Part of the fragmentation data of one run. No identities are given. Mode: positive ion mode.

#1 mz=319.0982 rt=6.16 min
> 177.056;8
> 183.079;7
> 185.047;9
> 205.050;18
> 217.051;10
> 226.060;8
> 229.052;9
> 231.060;8
> 241.086;13
> 243.067;8
> 259.097;39
> 260.098;6
> 265.065;7
> 278.073;25
> 281.081;67
> 287.069;26
> 296.081;86
> 296.310;7
> 299.090;29
> 305.086;100
> 316.058;10
> 317.103;6

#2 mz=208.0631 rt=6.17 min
> 80.989;11
> 84.958;13
> 135.146;9
> 139.041;11
> 143.042;8
> 148.026;8
> 148.049;8
> 155.082;8
> 158.032;20
> 163.029;10
> 167.033;38
> 176.042;100
> 180.004;11
> 181.061;12
> 185.048;71
> 187.032;13
> 190.166;9
> 191.151;9
> 194.053;19
> 199.053;8
> 206.064;9
> 208.064;32

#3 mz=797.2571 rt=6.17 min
> 281.080;100
> 282.084;16
> 299.088;19
> 539.167;23
> 540.180;8

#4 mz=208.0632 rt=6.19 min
> 123.028;6
> 125.995;9
> 129.073;8
> 131.042;6
> 149.026;7
> 159.044;6
> 161.990;6
> 162.011;7
> 165.035;8
> 167.034;9
> 169.963;11
> 175.981;9
> 176.042;100
> 177.056;9
> 184.989;19
> 185.025;7
> 185.051;27
> 194.015;8
> 194.054;12
> 194.095;12
> 197.054;6
> 208.060;28

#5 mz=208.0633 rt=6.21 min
> 98.984;10
> 143.996;18
> 153.937;15
> 162.004;11
> 167.027;29
> 175.022;15
> 175.147;10
> 176.042;44
> 184.968;33
> 185.049;100
> 185.184;18
> 192.055;12
> 194.052;45
> 194.088;14
> 195.033;17
> 196.788;11
> 197.055;29
> 199.062;14
> 202.065;8
> 202.980;22
> 203.193;18
> 208.061;19

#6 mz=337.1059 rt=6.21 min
> 95.990;5
> 99.041;10
> 109.102;5
> 142.996;7
> 193.058;11
> 205.122;7
> 231.078;5
> 251.196;8
> 256.052;6
> 258.083;5
> 258.871;5
> 274.899;5
> 284.049;8
> 287.242;10
> 290.939;6
> 292.964;7
> 300.969;6
> 308.907;10
> 312.927;6
> 321.255;7
> 324.863;6
> 337.105;100

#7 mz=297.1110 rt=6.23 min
> 129.066;14
> 141.072;15
> 153.062;7
> 155.091;20
> 169.103;15
> 175.036;8
> 182.069;17
> 187.033;8
> 195.047;8
> 197.097;100
> 217.121;9
> 229.080;18
> 243.103;10
> 248.127;13
> 251.005;7
> 264.077;19
> 273.044;8
> 273.084;39
> 282.079;9
> 285.045;9
> 287.075;13
> 288.078;13

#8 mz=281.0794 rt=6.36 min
> 118.917;7
> 153.074;7
> 168.042;8
> 173.034;7
> 184.072;8
> 195.017;8
> 195.085;7
> 195.135;7
> 199.106;7
> 205.054;9
> 212.076;8
> 219.017;8
> 234.062;10
> 257.098;7
> 258.078;8
> 259.063;9
> 263.070;8
> 266.273;8
> 272.153;10
> 275.075;8
> 278.087;19
> 281.080;100

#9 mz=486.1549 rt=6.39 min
> 175.039;17
> 187.036;8
> 203.034;6
> 203.071;58
> 204.074;6
> 215.109;5
> 216.071;8
> 227.072;4
> 229.088;5
> 244.063;17
> 245.082;100
> 246.082;9
> 259.097;38
> 260.104;7
> 261.180;5
> 272.053;39
> 273.063;65
> 274.068;10
> 275.071;7
> 483.174;13
> 484.183;17
> 486.156;62

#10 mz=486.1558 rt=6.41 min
> 147.044;3
> 175.039;11
> 187.040;4
> 189.055;6
> 203.071;49
> 227.072;8
> 229.088;9
> 243.102;39
> 244.063;4
> 244.106;7
> 245.030;4
> 245.081;100
> 246.083;9
> 259.100;13
> 272.055;14
> 273.067;19
> 274.072;4
> 378.108;5
> 470.174;3
> 483.179;8
> 484.186;5
> 486.153;33

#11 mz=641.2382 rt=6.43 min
> 233.082;16
> 275.093;4
> 297.073;27
> 298.079;7
> 315.085;29
> 399.142;100
> 400.147;17

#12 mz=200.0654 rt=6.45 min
> 95.083;10
> 139.052;13
> 141.045;16
> 141.964;13
> 158.001;13
> 158.964;11
> 163.038;15
> 173.842;14
> 176.017;12
> 176.046;15
> 176.978;15
> 177.049;100
> 177.204;16
> 181.976;12
> 185.041;14
> 186.051;22
> 187.034;14
> 189.058;15
> 191.059;26
> 194.050;18
> 194.991;20
> 197.055;13

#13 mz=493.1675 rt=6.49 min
> 175.039;7
> 184.073;11
> 203.066;7
> 229.087;17
> 247.089;16
> 248.092;7
> 251.072;65
> 252.079;7
> 264.102;15
> 265.038;10
> 265.085;100
> 266.077;17
> 267.098;20
> 269.068;10
> 270.066;7
> 271.128;7
> 272.083;8
> 283.095;13
> 377.130;10
> 386.114;19
> 387.113;7
> 407.669;9

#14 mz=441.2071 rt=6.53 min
> 109.062;10
> 131.048;12
> 145.065;43
> 146.070;10
> 158.071;10
> 159.081;23
> 173.101;11
> 183.086;14
> 185.101;12
> 189.055;100
> 190.057;12
> 203.069;45
> 229.083;10
> 230.904;10
> 242.118;17
> 269.118;31
> 283.135;27
> 284.140;12
> 295.138;10
> 297.149;46
> 319.104;20
> 439.178;16

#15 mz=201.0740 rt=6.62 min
> 105.058;11
> 115.055;10
> 119.083;8
> 144.058;8
> 145.067;12
> 146.959;12
> 149.038;10
> 159.067;7
> 160.046;8
> 169.054;10
> 178.061;42
> 183.138;9
> 184.087;8
> 185.951;9
> 187.061;31
> 190.068;20
> 191.026;8
> 191.853;15
> 192.071;33
> 194.882;9
> 199.069;12
> 201.075;100

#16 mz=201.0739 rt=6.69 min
> 117.074;8
> 128.063;6
> 137.036;6
> 145.063;6
> 145.107;9
> 158.115;6
> 159.117;6
> 169.051;7
> 169.208;7
> 170.058;6
> 171.046;12
> 173.101;6
> 176.056;7
> 176.981;7
> 178.059;100
> 183.077;7
> 187.065;79
> 190.049;10
> 190.068;8
> 191.042;7
> 199.069;9
> 201.071;56

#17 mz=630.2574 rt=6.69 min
> 282.101;27
> 282.287;7
> 291.108;49
> 385.073;11
> 386.162;9
> 394.129;9
> 395.154;100
> 395.657;47
> 396.162;19
> 397.650;7
> 401.080;8
> 403.083;20
> 404.161;26
> 404.669;10
> 406.660;11
> 507.180;11
> 507.674;8
> 508.202;89
> 508.707;57
> 509.212;29
> 627.212;17
> 628.184;9

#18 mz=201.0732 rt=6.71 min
> 105.069;13
> 119.083;14
> 128.936;10
> 132.966;9
> 134.989;12
> 148.029;12
> 149.048;14
> 158.969;50
> 160.052;13
> 169.057;17
> 173.062;18
> 176.979;44
> 177.046;19
> 178.034;16
> 178.060;100
> 183.085;17
> 187.066;40
> 189.968;9
> 191.067;13
> 192.073;38
> 194.991;14
> 199.071;11

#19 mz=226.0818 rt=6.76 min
> 105.037;23
> 128.064;31
> 131.050;25
> 147.042;39
> 173.058;22
> 175.040;100
> 179.089;27
> 181.066;23
> 183.042;25
> 184.967;24
> 185.063;36
> 186.060;22
> 187.038;71
> 191.054;23
> 197.057;23
> 199.075;41
> 203.065;79
> 212.077;21
> 213.054;53
> 214.064;47
> 219.151;22
> 224.077;25

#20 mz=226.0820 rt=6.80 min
> 105.032;16
> 131.049;29
> 141.009;18
> 147.045;38
> 155.087;37
> 158.961;16
> 159.044;34
> 171.039;26
> 175.039;100
> 183.005;21
> 184.973;26
> 185.094;18
> 187.043;58
> 187.077;22
> 189.052;46
> 190.069;53
> 194.059;21
> 195.045;31
> 211.075;47
> 212.058;17
> 213.057;63
> 214.058;43

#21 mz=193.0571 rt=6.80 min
> 128.064;11
> 131.972;5
> 150.093;11
> 152.029;14
> 159.047;10
> 161.037;78
> 161.062;13
> 162.155;14
> 165.076;9
> 169.058;20
> 170.045;100
> 172.882;17
> 178.057;41
> 179.042;31
> 183.041;9
> 185.061;9
> 186.938;10
> 187.064;29
> 189.094;10

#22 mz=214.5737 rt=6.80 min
> 83.017;8
> 132.904;9
> 133.018;9
> 134.046;11
> 143.997;14
> 161.003;9
> 161.036;32
> 170.020;10
> 170.043;25
> 170.105;11
> 172.081;11
> 177.017;11
> 182.036;9
> 184.004;9
> 184.052;20
> 184.130;13
> 187.065;12
> 191.051;8
> 193.058;100
> 194.057;11
> 200.950;9
> 203.064;9

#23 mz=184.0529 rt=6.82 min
> 141.962;9
> 142.048;21
> 143.912;9
> 151.068;9
> 156.100;9
> 159.973;16
> 161.041;37
> 163.000;17
> 168.060;7
> 169.023;10
> 170.043;100
> 174.974;9
> 179.048;32
> 180.034;7
> 181.020;11
> 184.055;13

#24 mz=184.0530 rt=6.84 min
> 84.962;18
> 97.967;10
> 113.967;14
> 133.039;13
> 141.068;11
> 142.044;16
> 147.020;13
> 152.032;10
> 157.034;18
> 159.970;42
> 161.032;25
> 161.094;11
> 161.200;11
> 161.970;12
> 162.041;9
> 163.122;11
> 170.041;100
> 174.986;9
> 177.982;11
> 179.045;34
> 179.970;11
> 182.056;29

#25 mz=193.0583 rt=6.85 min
> 110.976;9
> 112.985;9
> 131.092;11
> 135.043;13
> 152.036;25
> 156.052;17
> 156.091;13
> 157.069;9
> 158.021;14
> 161.036;43
> 161.059;15
> 165.066;13
> 168.055;9
> 170.042;100
> 170.218;11
> 178.053;11
> 179.045;14
> 180.052;19
> 187.065;18
> 189.808;16
> 190.067;16
> 191.009;13

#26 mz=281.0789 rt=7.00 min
> 115.057;10
> 121.102;18
> 171.083;8
> 177.045;15
> 178.049;14
> 181.084;13
> 189.063;13
> 194.065;12
> 201.924;13
> 204.947;8
> 220.032;8
> 229.087;37
> 240.101;11
> 251.184;13
> 256.932;10
> 258.097;16
> 260.089;9
> 267.084;11
> 267.107;12
> 270.071;15
> 270.091;15
> 281.082;100

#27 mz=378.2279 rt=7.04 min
> 189.053;11
> 231.098;10
> 308.914;3
> 333.116;5
> 333.171;7
> 335.126;100
> 336.132;27
> 337.137;5
> 353.087;4
> 353.136;35
> 354.137;8
> 376.168;5

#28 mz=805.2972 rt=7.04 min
> 265.085;14
> 493.164;100
> 494.165;29
> 495.171;4

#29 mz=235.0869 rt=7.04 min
> 133.056;10
> 155.077;9
> 161.037;10
> 161.129;8
> 166.030;16
> 166.086;7
> 170.042;9
> 175.036;100
> 175.215;9
> 183.082;33
> 184.040;34
> 187.054;7
> 194.066;23
> 197.013;11
> 198.025;12
> 203.034;9
> 203.065;84
> 207.056;10
> 212.074;20
> 214.894;8
> 223.204;8
> 235.086;44

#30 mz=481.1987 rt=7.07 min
> 189.058;2
> 192.063;1
> 196.112;1
> 200.110;3
> 222.094;2
> 251.069;16
> 265.085;19
> 266.085;4
> 269.076;3
> 270.081;1
> 273.085;1
> 283.081;1
> 295.050;2
> 303.050;1
> 333.068;1
> 370.115;1
> 415.109;2
> 433.115;2
> 467.204;1
> 470.182;2
> 479.262;1
> 481.199;100

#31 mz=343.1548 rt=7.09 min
> 181.061;15
> 182.075;7
> 189.055;38
> 190.055;5
> 192.044;5
> 197.057;7
> 198.067;11
> 208.969;7
> 209.063;10
> 210.067;9
> 213.058;6
> 218.091;6
> 226.070;10
> 230.926;6
> 241.086;100
> 242.092;14
> 259.097;80
> 300.111;6
> 302.100;6
> 314.095;5
> 341.277;6
> 343.159;16

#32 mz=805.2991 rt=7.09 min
> 229.088;3
> 251.072;8
> 265.087;21
> 266.088;3
> 267.099;3
> 493.164;100
> 494.166;34
> 495.166;5
> 543.084;3
> 581.280;3
> 597.353;3
> 614.227;4

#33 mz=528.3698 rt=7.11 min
> 145.107;5
> 147.076;7
> 191.144;5
> 203.071;4
> 215.144;5
> 217.162;4
> 265.073;4
> 284.169;4
> 302.259;4
> 303.211;5
> 325.172;16
> 343.181;13
> 344.186;6
> 371.102;5
> 407.152;4
> 451.322;6
> 469.334;7
> 497.143;4
> 506.212;4
> 525.136;10
> 526.186;7
> 528.371;100

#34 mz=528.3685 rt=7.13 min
> 157.099;11
> 159.117;7
> 183.082;11
> 229.079;10
> 243.106;7
> 265.084;11
> 266.088;7
> 281.083;9
> 283.098;9
> 286.074;9
> 307.156;11
> 308.158;7
> 325.166;15
> 343.178;61
> 433.319;7
> 446.727;8
> 451.322;9
> 497.142;12
> 525.158;18
> 526.141;10
> 526.183;9
> 528.367;100

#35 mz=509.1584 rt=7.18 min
> 187.045;9
> 235.042;11
> 243.089;12
> 251.073;11
> 265.086;55
> 266.084;9
> 267.064;15
> 272.052;9
> 273.059;15
> 281.079;76
> 282.092;16
> 296.090;17
> 299.087;15
> 300.090;13
> 386.128;18
> 402.106;9
> 402.147;13
> 506.164;18
> 506.206;9
> 506.283;10
> 507.174;56
> 509.163;100

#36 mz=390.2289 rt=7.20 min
> 132.052;3
> 173.055;4
> 175.040;6
> 187.036;10
> 189.057;10
> 213.060;4
> 243.103;100
> 244.105;9
> 261.109;4
> 266.071;5
> 296.986;3
> 343.191;4
> 345.171;63
> 346.171;13
> 349.146;9
> 350.145;4
> 371.105;7
> 378.117;5
> 379.362;3
> 390.229;10

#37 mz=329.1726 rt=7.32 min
> 85.055;1
> 121.033;2
> 121.064;2
> 149.062;2
> 183.080;2
> 183.113;1
> 189.090;1
> 197.146;1
> 204.081;2
> 209.093;1
> 227.080;2
> 229.051;1
> 239.071;1
> 241.050;2
> 243.102;2
> 244.111;1
> 271.100;3
> 281.118;2
> 297.116;2
> 309.288;2
> 327.162;16
> 329.173;100

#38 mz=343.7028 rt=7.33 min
> 96.090;11
> 129.066;15
> 131.049;14
> 132.053;10
> 135.120;18
> 159.036;22
> 175.150;10
> 183.121;12
> 187.037;29
> 189.055;15
> 194.911;10
> 207.118;14
> 231.125;11
> 233.109;14
> 238.970;14
> 243.103;100
> 253.096;11
> 282.094;12
> 295.250;14
> 302.174;10
> 322.168;14
> 323.194;19

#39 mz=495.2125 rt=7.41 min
> 145.000;3
> 196.110;3
> 201.168;5
> 229.160;3
> 231.120;3
> 265.084;57
> 266.084;6
> 267.091;4
> 269.121;4
> 286.041;4
> 301.309;3
> 318.186;3
> 323.070;4
> 323.192;3
> 341.797;3
> 363.165;3
> 392.142;3
> 492.211;3
> 492.677;4
> 493.113;7
> 493.160;18
> 495.215;100

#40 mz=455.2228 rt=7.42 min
> 95.085;26
> 131.052;32
> 145.065;35
> 147.074;16
> 159.081;91
> 175.038;29
> 185.057;19
> 189.058;100
> 198.103;30
> 203.068;46
> 213.130;44
> 215.074;35
> 229.084;26
> 255.100;24
> 259.091;26
> 267.099;31
> 268.108;20
> 309.130;19
> 309.147;19
> 347.133;37
> 370.885;19
> 388.899;23

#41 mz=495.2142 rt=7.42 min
> 182.092;4
> 184.071;4
> 196.111;5
> 201.058;5
> 218.999;7
> 229.088;6
> 243.171;4
> 251.072;11
> 259.104;4
> 265.049;4
> 265.085;34
> 266.081;8
> 266.149;5
> 267.097;10
> 267.165;4
> 269.070;5
> 276.165;5
> 403.124;5
> 417.204;4
> 461.014;5
> 493.161;33
> 495.212;100

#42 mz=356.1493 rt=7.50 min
> 140.985;10
> 185.052;12
> 186.102;11
> 214.081;11
> 229.079;17
> 242.017;12
> 242.049;24
> 257.067;50
> 272.092;100
> 273.105;16
> 273.137;12
> 284.060;10
> 287.126;10
> 289.041;10
> 298.080;12
> 305.007;13
> 310.162;15
> 314.118;14
> 349.065;13
> 350.061;15
> 350.681;11
> 354.306;10

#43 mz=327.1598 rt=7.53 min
> 175.032;5
> 213.051;5
> 215.026;5
> 215.115;5
> 227.052;5
> 229.052;7
> 239.076;7
> 241.050;9
> 244.101;6
> 259.101;9
> 267.109;5
> 271.058;8
> 271.093;14
> 272.122;6
> 285.113;13
> 291.113;6
> 293.064;5
> 297.114;15
> 304.057;6
> 315.085;6
> 321.059;6
> 327.163;100

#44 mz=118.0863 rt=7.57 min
> 116.973;14
> 118.039;6
> 118.086;100
> 118.122;11

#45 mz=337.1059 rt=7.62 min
> 123.120;11
> 182.066;11
> 203.180;10
> 213.911;14
> 229.070;10
> 243.095;12
> 253.142;9
> 269.083;15
> 273.139;10
> 289.132;11
> 297.122;14
> 299.167;11
> 303.817;11
> 304.897;11
> 313.383;10
> 315.188;33
> 315.696;12
> 316.125;10
> 333.002;11
> 335.170;10
> 335.225;18
> 337.105;100

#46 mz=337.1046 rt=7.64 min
> 152.951;8
> 165.042;9
> 191.056;13
> 219.119;12
> 230.930;8
> 249.900;10
> 254.859;8
> 260.912;11
> 262.049;8
> 282.095;12
> 282.145;10
> 282.171;11
> 305.055;9
> 306.180;25
> 307.162;12
> 307.200;12
> 315.192;9
> 315.695;21
> 316.382;10
> 324.696;9
> 333.084;13
> 337.106;100

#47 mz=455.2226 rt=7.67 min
> 128.063;16
> 129.069;17
> 131.048;18
> 157.071;9
> 159.080;100
> 173.097;17
> 175.037;9
> 189.055;67
> 190.059;15
> 199.112;11
> 203.071;31
> 215.071;10
> 217.085;8
> 229.086;37
> 253.161;12
> 255.105;9
> 267.093;10
> 283.134;18
> 309.149;51
> 333.118;12
> 359.124;9
> 455.221;20

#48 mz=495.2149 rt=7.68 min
> 97.099;3
> 158.802;4
> 198.126;4
> 243.103;7
> 251.070;4
> 265.083;41
> 266.089;5
> 266.154;3
> 267.091;3
> 268.129;4
> 273.058;6
> 291.110;3
> 331.190;3
> 332.859;4
> 355.158;3
> 380.176;3
> 387.688;3
> 431.418;5
> 486.082;3
> 493.085;3
> 493.162;62
> 495.214;100

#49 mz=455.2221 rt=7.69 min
> 128.063;10
> 129.072;23
> 131.083;13
> 155.058;12
> 159.044;12
> 159.081;100
> 160.087;13
> 173.096;24
> 175.042;12
> 184.056;9
> 189.056;85
> 190.058;35
> 203.069;37
> 225.125;10
> 229.088;11
> 267.103;11
> 269.122;11
> 283.128;13
> 309.152;38
> 347.127;12
> 359.132;18
> 455.220;28

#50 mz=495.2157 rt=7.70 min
> 103.074;8
> 104.106;6
> 158.106;6
> 175.105;5
> 181.029;6
> 245.115;8
> 251.067;12
> 265.084;78
> 266.089;16
> 266.156;21
> 266.314;6
> 267.100;7
> 285.110;6
> 302.125;8
> 303.050;9
> 379.132;5
> 397.397;6
> 433.299;6
> 484.165;9
> 493.162;82
> 493.333;7
> 495.213;100

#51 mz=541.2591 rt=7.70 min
> 145.067;40
> 174.073;20
> 189.054;100
> 190.062;34
> 203.070;28
> 255.107;22
> 256.101;30
> 281.080;31
> 281.128;22
> 283.134;24
> 307.130;53
> 313.117;19
> 338.108;28
> 345.113;35
> 360.127;20
> 395.452;18
> 439.193;89
> 440.195;22
> 488.142;42
> 507.488;36
> 510.016;23
> 539.654;18

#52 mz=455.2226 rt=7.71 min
> 128.058;8
> 129.071;11
> 131.049;12
> 147.079;9
> 159.044;6
> 159.081;100
> 173.097;11
> 187.112;13
> 189.056;84
> 199.045;7
> 203.073;24
> 212.109;6
> 213.134;8
> 229.088;16
> 255.102;11
> 269.118;11
> 283.128;16
> 292.113;6
> 309.152;12
> 333.109;16
> 361.145;8
> 455.225;18

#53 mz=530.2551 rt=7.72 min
> 131.049;10
> 159.045;11
> 160.047;4
> 187.039;5
> 189.056;88
> 190.059;9
> 203.071;17
> 204.079;6
> 229.088;4
> 243.105;8
> 255.101;12
> 269.117;6
> 283.132;26
> 288.159;4
> 309.150;4
> 363.087;6
> 377.104;26
> 378.102;4
> 485.198;100
> 486.203;42
> 487.211;6
> 530.252;21

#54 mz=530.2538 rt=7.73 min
> 131.049;15
> 159.046;3
> 187.038;6
> 189.055;100
> 190.059;7
> 203.071;18
> 204.074;4
> 217.086;4
> 229.089;8
> 243.106;3
> 255.102;13
> 269.119;6
> 271.077;5
> 283.134;26
> 284.138;7
> 309.147;6
> 363.088;6
> 377.103;12
> 485.195;89
> 486.200;28
> 487.203;3
> 530.253;11

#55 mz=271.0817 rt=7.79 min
> 152.062;7
> 156.096;4
> 159.043;8
> 165.075;9
> 168.045;8
> 177.052;11
> 186.047;6
> 189.058;6
> 210.068;13
> 211.072;7
> 211.260;5
> 225.051;6
> 225.091;9
> 237.045;4
> 248.163;4
> 250.098;4
> 252.030;4
> 259.018;4
> 260.068;5
> 262.079;25
> 265.060;8
> 271.081;100

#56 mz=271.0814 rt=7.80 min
> 150.037;3
> 153.020;2
> 155.089;4
> 159.036;6
> 165.072;3
> 167.085;3
> 167.988;2
> 183.091;2
> 189.055;3
> 194.059;2
> 210.069;5
> 229.082;2
> 241.034;2
> 242.968;2
> 243.035;2
> 258.100;3
> 261.063;2
> 261.803;2
> 262.044;2
> 262.077;22
> 269.125;2
> 271.081;100

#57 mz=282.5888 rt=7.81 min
> 189.052;4
> 262.074;6
> 271.081;100
> 272.085;8
> 280.088;12

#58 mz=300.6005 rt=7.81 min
> 168.050;6
> 182.074;4
> 189.058;4
> 197.098;5
> 210.068;5
> 262.077;31
> 271.081;44
> 280.087;64
> 288.089;4
> 289.093;100
> 298.097;5

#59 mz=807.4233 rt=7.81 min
> 189.055;37
> 190.059;5
> 203.070;13
> 229.085;3
> 255.101;5
> 283.134;15
> 284.137;5
> 309.150;4
> 485.197;100
> 486.199;28
> 487.200;3

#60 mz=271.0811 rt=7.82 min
> 128.059;7
> 143.985;7
> 176.058;10
> 177.052;6
> 184.057;9
> 185.050;9
> 201.064;10
> 203.066;10
> 210.068;10
> 211.073;8
> 225.096;11
> 243.046;7
> 244.102;6
> 246.058;9
> 254.941;6
> 256.913;11
> 259.070;8
> 262.080;36
> 264.052;7
> 265.061;8
> 266.048;7
> 271.080;100

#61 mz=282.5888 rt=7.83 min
> 155.086;6
> 159.037;3
> 165.073;4
> 166.078;4
> 168.045;10
> 182.071;4
> 185.057;3
> 210.067;5
> 225.091;5
> 262.077;36
> 265.063;4
> 266.069;3
> 271.081;100
> 272.086;7
> 273.039;4
> 280.086;34
> 281.079;3

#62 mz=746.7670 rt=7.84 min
> 189.056;11
> 211.054;7
> 262.077;28
> 262.308;11
> 264.069;6
> 265.086;11
> 271.083;28
> 280.087;33
> 289.096;10
> 383.126;36
> 392.130;20
> 485.193;6
> 504.170;100
> 504.673;77
> 505.176;26
> 505.669;11
> 507.177;56
> 508.179;8
> 540.907;6
> 700.498;8
> 723.087;6
> 746.765;50

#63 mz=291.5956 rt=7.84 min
> 151.115;6
> 153.067;9
> 172.947;7
> 185.047;6
> 219.026;6
> 224.860;8
> 224.996;9
> 248.107;6
> 249.097;7
> 251.066;39
> 261.039;6
> 261.791;7
> 262.079;52
> 267.108;8
> 269.075;16
> 271.080;27
> 275.069;8
> 280.086;68
> 287.091;11
> 289.093;100
> 290.042;7
> 290.082;7

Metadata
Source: Citrus sinensis
Instrument: maXis 4G
Study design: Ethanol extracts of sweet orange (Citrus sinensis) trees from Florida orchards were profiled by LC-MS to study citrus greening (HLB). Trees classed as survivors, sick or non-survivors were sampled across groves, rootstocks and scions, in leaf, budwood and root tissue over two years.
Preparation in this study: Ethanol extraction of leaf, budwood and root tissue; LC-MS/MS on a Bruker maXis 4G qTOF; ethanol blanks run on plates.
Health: Sick
Genotype: rootstock Sour Orange
Extract: ethanol
Material: Roots
Disease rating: 4
Strain: Parson Brown scion
Setting: orchard grove
Dataset: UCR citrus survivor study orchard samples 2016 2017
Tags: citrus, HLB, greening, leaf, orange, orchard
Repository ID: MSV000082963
